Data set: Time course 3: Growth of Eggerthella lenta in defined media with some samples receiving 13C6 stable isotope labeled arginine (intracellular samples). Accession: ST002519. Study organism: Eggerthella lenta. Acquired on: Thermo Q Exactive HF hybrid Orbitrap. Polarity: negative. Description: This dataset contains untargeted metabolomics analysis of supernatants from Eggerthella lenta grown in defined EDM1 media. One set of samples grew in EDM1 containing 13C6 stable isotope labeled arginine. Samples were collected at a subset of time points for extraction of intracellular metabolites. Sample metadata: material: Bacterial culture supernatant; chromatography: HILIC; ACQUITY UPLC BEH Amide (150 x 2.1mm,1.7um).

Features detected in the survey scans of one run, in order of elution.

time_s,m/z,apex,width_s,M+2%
577,68.9958,5.7e4,27,-
577,132.9463,4.1e4,18,-
577,240.0008,3.8e4,10,-
577,73.0295,3.7e4,54,-
577,87.0088,3.2e4,19,-
577,149.0456,2.9e4,13,-
577,502.9156,2.1e4,10,-
577,90.9989,1.8e4,7,-
577,330.9852,1.8e4,10,-
577,293.1762,1.8e4,12,-
577,600.8927,1.6e4,9,-
577,134.9434,1.5e4,16,-
577,304.9679,1.4e4,6,-
577,210.0653,1.4e4,13,-
578,90.9337,4.2e4,13,-
578,155.0463,4.0e4,12,-
578,237.0842,3.8e4,13,-
578,343.9952,2.4e4,10,-
578,148.9390,1.6e4,11,-
578,284.9796,1.3e4,8,-
579,117.9287,1.5e5,19,-
579,192.9289,1.1e5,16,-
579,146.9236,9.1e4,9,-
579,133.0143,8.2e4,8,-
579,114.9341,6.3e4,25,-
579,400.0024,6.0e4,4,-
579,159.0234,5.6e4,4,-
579,90.9875,5.4e4,11,-
579,194.9244,5.2e4,11,-
579,302.0253,4.5e4,4,-
579,148.9188,3.7e4,11,-
579,573.9747,3.2e4,4,-
579,120.0125,2.1e4,4,-
579,70.0113,2.0e4,4,-
579,352.9969,2.0e4,3,-
579,231.8669,1.7e4,4,-
579,70.0125,1.7e4,4,-
579,115.8975,1.7e4,11,-
579,212.0183,1.6e4,27,-
579,433.9403,1.5e4,3,-
579,142.9443,1.4e4,17,-
579,475.9975,5.6e4,4,-
579,118.9269,4.2e4,17,-
579,379.9685,1.8e4,3,-
579,92.9290,1.6e4,15,-
580,325.0173,3.7e4,4,-
580,497.9797,3.0e4,4,-
580,595.9566,1.7e4,5,-
580,295.0066,1.6e4,3,-
580,348.0014,1.3e4,3,-
582,96.9876,7.6e4,6,-
582,362.8757,4.2e4,20,-
582,175.0725,3.4e4,22,-
582,61.9975,2.7e4,15,-
582,113.9890,1.8e4,22,-
582,115.9442,1.6e4,10,-
582,212.1304,1.5e4,9,-
582,314.9057,2.0e5,22,-
582,385.0385,4.6e4,4,-
582,207.0148,3.4e4,21,-
582,346.8430,3.4e4,14,-
582,510.8598,3.0e4,12,-
582,231.9957,2.8e4,10,-
582,116.9513,2.3e4,11,-
582,96.9746,1.4e4,7,-
582,233.0070,1.3e4,14,-
583,455.0209,2.5e4,3,-
584,390.9009,2.5e4,20,-
584,347.0030,1.6e4,3,-
585,159.9653,2.3e5,14,-
585,444.8202,3.3e4,13,-
585,104.0354,7.9e4,48,-
585,132.8679,3.0e4,15,-
585,134.8653,1.8e4,16,-
585,143.9520,1.4e4,12,-
585,303.1313,1.4e4,5,-
586,89.0245,2.1e5,7,-
586,61.9970,2.7e4,11,-
587,253.0325,9.4e4,3,-
587,351.0093,4.5e4,5,-
587,231.9454,1.5e4,9,-
587,235.0758,1.3e4,4,-
588,96.9605,1.5e5,4,-
588,194.9005,4.5e4,13,-
588,446.8208,2.0e4,12,-
588,217.8541,1.9e4,8,-
588,215.8690,1.8e4,12,-
588,197.8951,8.3e4,12,-
588,466.8021,2.0e4,17,-
588,231.9182,1.7e4,12,-
588,456.8468,1.6e4,12,-
588,564.7791,1.6e4,12,-
589,89.0246,2.0e5,2,-
589,130.0510,1.6e5,5,-
589,412.8828,1.4e5,14,-
589,117.9287,1.2e5,9,-
589,336.8877,6.3e4,13,-
589,434.8649,4.9e4,12,-
589,194.9373,4.8e4,8,-
589,181.9473,4.7e4,12,-
589,284.9161,4.6e4,12,-
589,210.9626,4.0e4,12,-
589,136.8917,3.4e4,11,-
589,198.8943,3.3e4,14,-
589,179.8922,3.1e4,11,-
589,532.8422,3.0e4,12,-
589,127.9243,2.8e4,3,-
589,195.8599,2.5e4,4,-
589,296.8718,1.9e4,12,-
589,210.9145,1.4e4,3,-
589,215.8769,1.3e4,12,-
590,134.8947,1.1e5,11,-
590,96.9526,5.3e4,12,-
590,237.8977,4.4e4,12,-
590,316.8537,4.3e4,12,-
590,294.8716,3.8e4,12,-
590,153.8686,3.0e4,8,-
590,155.8657,2.1e4,8,-
590,414.8312,2.1e4,11,-
590,231.9435,2.0e4,10,-
590,270.9888,1.8e4,4,-
590,348.8436,1.8e4,12,-
590,264.8821,1.6e4,12,-
590,330.8800,1.6e4,21,-
590,259.8587,1.6e4,10,-
590,630.8188,1.5e4,12,-
590,368.8251,1.4e4,12,-
591,161.9137,1.0e5,9,-
591,248.9220,9.3e4,12,-
591,146.9660,8.3e4,8,-
591,194.9060,7.6e4,25,-
591,387.0542,7.4e4,5,-
591,178.8844,6.9e4,12,-
591,216.8539,6.7e4,10,-
591,213.8800,3.1e4,11,-
591,232.9446,2.4e4,12,-
591,296.8203,2.1e4,6,-
591,195.9059,1.6e4,21,-
592,352.0282,3.6e4,6,-
592,385.0388,2.0e4,3,-
592,116.9061,1.6e4,7,-
592,116.9525,1.6e4,11,-
592,154.9283,1.4e4,21,-
592,120.0122,6.5e4,3,-
592,91.0079,1.7e4,9,-
592,202.9292,1.7e4,19,-
593,358.9759,9.5e4,4,-
593,90.9885,5.6e4,8,-
593,456.9534,5.4e4,3,-
593,434.9709,5.0e4,4,-
593,285.0401,1.8e4,4,-
593,191.0199,1.5e4,4,-
594,260.9986,1.4e5,4,-
594,501.0232,1.3e5,3,-
594,203.9428,1.2e5,3,-
594,74.0072,8.1e4,3,-
594,379.9448,7.3e4,3,-
594,251.9099,6.6e4,3,-
594,276.9416,6.0e4,3,-
594,599.0002,4.6e4,3,-
594,86.0248,4.0e4,4,-
594,141.9602,3.9e4,3,-
594,532.9604,3.5e4,3,-
594,302.0124,3.3e4,3,-
594,294.9519,3.2e4,3,-
594,243.0078,3.2e4,5,-
594,266.0345,3.0e4,3,-
594,64.9515,2.0e4,4,-
594,151.9845,1.6e5,4,-
594,179.0562,1.2e5,4,-
594,64.9526,5.2e4,4,-
594,429.0284,5.1e4,4,-
594,117.9969,3.4e4,4,-
594,74.0061,1.7e4,3,-
595,338.9798,1.6e5,3,-
595,358.9661,9.5e4,3,-
595,132.9235,2.1e4,6,-
595,174.9263,1.5e4,5,-
596,595.0364,2.1e5,6,-
596,98.9392,5.3e4,22,-
596,129.9364,2.7e4,13,-
597,176.9170,2.4e5,4,-
597,111.0200,1.9e5,21,-
597,314.8772,1.0e5,5,-
597,174.9375,3.7e4,5,-
597,292.8952,2.9e4,3,-
597,652.8699,2.0e4,3,-
597,142.9442,1.8e4,10,-
597,180.8828,1.7e4,6,-
597,198.8810,1.4e4,6,-
597,215.0101,1.3e4,10,-
597,144.8912,1.3e4,23,-
597,128.0086,1.3e4,16,-
597,89.0245,2.2e5,8,-
597,260.8395,2.1e5,3,-
597,130.0510,1.7e5,8,-
597,261.8358,1.6e5,3,-
597,102.0197,1.4e5,23,-
597,257.8452,1.1e5,3,-
597,101.9338,1.0e5,12,-
597,276.8424,9.9e4,3,-
597,79.9573,8.6e4,4,-
597,297.9094,6.4e4,4,-
597,251.9040,4.9e4,3,-
597,251.8677,4.0e4,3,-
597,346.8144,4.0e4,4,-
597,198.9191,3.5e4,4,-
597,96.6917,3.2e4,5,-
597,164.9476,3.2e4,8,-
597,97.2298,3.0e4,5,-
597,109.0295,3.0e4,25,-
597,198.9277,2.7e4,3,-
597,178.9129,2.2e4,3,-
597,144.0455,2.1e4,98,-
597,64.9604,2.0e4,3,-
597,102.9320,2.0e4,19,-
597,212.1323,1.8e4,18,-
597,212.0201,1.7e4,14,-
597,122.9757,1.7e4,13,-
597,213.0734,1.5e4,8,-
597,193.0701,1.4e4,30,-
597,95.9762,1.3e4,10,-
597,143.0352,1.3e4,6,-
598,179.8826,1.3e5,4,-
598,98.0248,1.1e5,96,-
598,197.8856,6.3e4,5,-
598,218.9053,4.8e4,7,-
598,390.8708,2.5e4,12,-
598,327.9202,2.5e4,3,-
598,111.9472,2.2e4,14,-
598,341.9357,2.2e4,6,-
598,306.9099,2.1e4,4,-
598,119.9761,1.9e4,13,-
598,178.0510,1.8e4,12,-
598,237.8883,1.4e5,8,-
598,233.9301,7.6e4,15,-
598,294.8623,5.0e4,7,-
598,98.9392,4.6e4,15,-
598,336.8590,4.0e4,6,-
598,231.9960,3.2e4,14,-
598,232.8834,2.9e4,7,-
598,567.0417,2.8e4,5,-
598,238.8885,2.2e4,8,-
598,143.9520,1.6e4,9,-
599,91.0197,5.4e4,23,-
599,249.9424,1.3e4,10,-
600,111.0200,1.4e5,3,-
600,314.8866,3.4e4,8,-
601,438.1128,4.4e4,3,-
601,185.9475,3.4e4,11,-
601,186.9340,3.3e4,12,-
601,157.9313,2.2e4,14,-
601,155.8657,2.1e4,24,-
601,338.9419,1.7e4,7,-
601,135.0299,1.5e5,12,-
601,229.9374,1.5e5,15,-
601,116.9210,1.4e5,42,-
601,134.8947,1.2e5,26,-
601,161.9137,1.1e5,21,-
601,216.9188,1.1e5,7,-
601,216.8539,1.1e5,21,-
601,99.9259,1.0e5,88,-
601,314.8961,7.3e4,6,-
601,165.0405,5.7e4,15,-
601,188.9418,5.7e4,14,-
601,160.9356,4.6e4,39,-
601,237.8977,4.3e4,12,-
601,142.9290,4.1e4,48,-
601,210.9627,3.2e4,10,-
601,296.8202,3.1e4,13,-
601,153.8686,3.0e4,25,-
601,259.8487,3.0e4,9,-
601,171.9106,2.3e4,34,-
601,336.8686,2.2e4,6,-
601,316.8443,1.9e4,11,-
601,189.9403,1.7e4,10,-
601,412.8719,1.3e4,7,-
602,89.0245,2.2e5,5,-
602,159.9653,1.5e5,12,-
602,90.9874,5.6e4,10,-
602,96.9516,3.6e4,10,-
602,116.9049,1.8e4,12,-
602,212.0168,1.5e4,8,-
603,145.9237,8.2e4,48,-
603,197.8951,5.7e4,13,-
603,181.9379,3.2e4,20,-
603,144.0303,2.2e4,5,-
603,336.8782,1.9e4,9,-
603,114.0196,1.6e4,6,-
603,175.0725,1.4e4,22,-
603,408.9678,1.3e5,5,14
603,134.0473,6.1e4,53,-
603,178.8844,5.1e4,12,-
603,292.9237,3.8e4,20,-
603,194.9006,2.8e4,13,-
603,217.8541,2.3e4,18,-
603,358.9764,2.3e4,11,-
603,91.0081,1.8e4,8,-
604,312.9973,1.3e5,9,-
604,312.0055,1.2e5,8,10
604,410.9271,4.3e4,8,-
604,117.9191,4.2e4,53,-
604,198.8944,1.9e4,22,-
604,159.9793,1.9e4,36,-
604,267.0118,1.9e4,8,-
604,77.7509,1.4e4,8,-
605,231.8692,1.6e4,18,-
605,311.1002,1.4e4,7,-
607,611.0318,1.5e4,4,-
607,221.9030,1.3e4,20,-
607,158.9786,1.6e5,34,-
607,117.9287,1.3e5,11,-
607,248.9220,9.6e4,21,-
607,113.9263,6.6e4,26,-
607,332.9836,3.8e4,11,-
607,430.9622,3.6e4,9,-
607,118.9269,3.4e4,47,-
607,408.9804,2.1e4,5,-
608,194.9466,1.9e5,24,-
608,102.0197,1.0e5,3,-
608,114.9341,5.6e4,45,-
608,179.8922,3.2e4,24,-
608,189.9317,2.7e4,21,-
608,203.9370,1.4e4,30,-
608,437.1290,1.4e4,3,-
608,130.9837,1.3e4,3,-
609,194.9059,1.0e5,24,-
609,176.9361,6.5e4,25,-
609,412.8840,2.0e4,19,-
609,195.9059,1.9e4,22,-
609,136.8917,4.0e4,26,-
609,129.0387,3.0e4,3,-
610,116.9515,1.7e4,16,-
612,102.0197,1.2e5,9,-
612,395.1068,5.2e4,5,-
612,147.0299,1.7e4,9,-
613,215.8769,2.5e4,26,-
613,96.9879,2.4e4,10,-
613,115.9438,1.7e4,11,-
614,160.9762,2.4e4,37,-
614,210.9502,1.6e4,22,-
615,336.8880,2.4e4,17,-
616,533.0154,3.5e4,4,-
616,266.0038,1.6e4,3,-
617,314.9058,4.8e4,23,-
617,387.0544,3.0e4,14,-
617,111.0201,1.4e5,10,-
617,117.9287,1.2e5,8,-
617,216.9285,1.0e5,25,-
617,213.8800,6.6e4,26,-
617,177.9032,2.4e4,39,-
617,294.8716,2.4e4,29,-
617,115.8983,2.0e4,22,-
617,115.9233,1.7e4,19,-
617,154.9284,1.5e4,24,-
618,316.8538,2.7e4,23,-
618,284.9160,2.3e4,23,-
618,212.0194,1.6e4,23,-
620,201.9063,1.5e4,28,-
623,61.9795,2.8e4,22,-
623,96.9522,2.4e4,11,-
625,330.8709,1.5e4,16,-
626,116.9310,1.5e4,9,-
627,89.0245,2.3e5,20,-
627,102.0197,1.0e5,9,-
627,294.9152,1.7e4,39,-
628,130.0510,1.6e5,6,-
628,117.9287,9.6e4,6,-
628,113.9263,4.5e4,21,-
628,96.9723,2.1e4,5,-
628,96.9869,2.0e4,24,-
629,174.9511,1.6e4,7,-
629,346.8867,1.3e4,24,-
632,304.9145,4.9e4,26,-
632,96.9527,2.0e4,19,-
632,326.8527,1.8e4,43,-
633,130.0510,1.4e5,7,-
633,102.0197,1.1e5,11,-
633,242.9437,4.9e4,49,-
633,90.9885,4.5e4,9,-
633,91.0203,4.5e4,3,-
633,248.9098,3.6e4,45,-
633,278.8991,2.9e4,32,-
633,372.9019,1.8e4,22,-
633,316.8972,1.5e4,35,-
634,111.0201,1.5e5,15,-
634,226.9278,7.7e4,38,-
634,178.9491,3.4e4,38,-
634,208.9171,2.2e4,38,-
634,61.9976,1.9e4,3,-
634,96.9880,1.6e4,3,-
634,378.8680,1.4e4,20,-
635,90.9875,4.7e4,9,-
635,61.9795,2.4e4,6,-
635,174.9146,2.2e4,6,-
635,163.8975,3.8e4,39,-
635,91.0004,1.7e4,10,-
635,165.8946,1.6e4,35,-
636,175.9596,5.2e4,35,-
636,310.8800,1.8e4,21,-
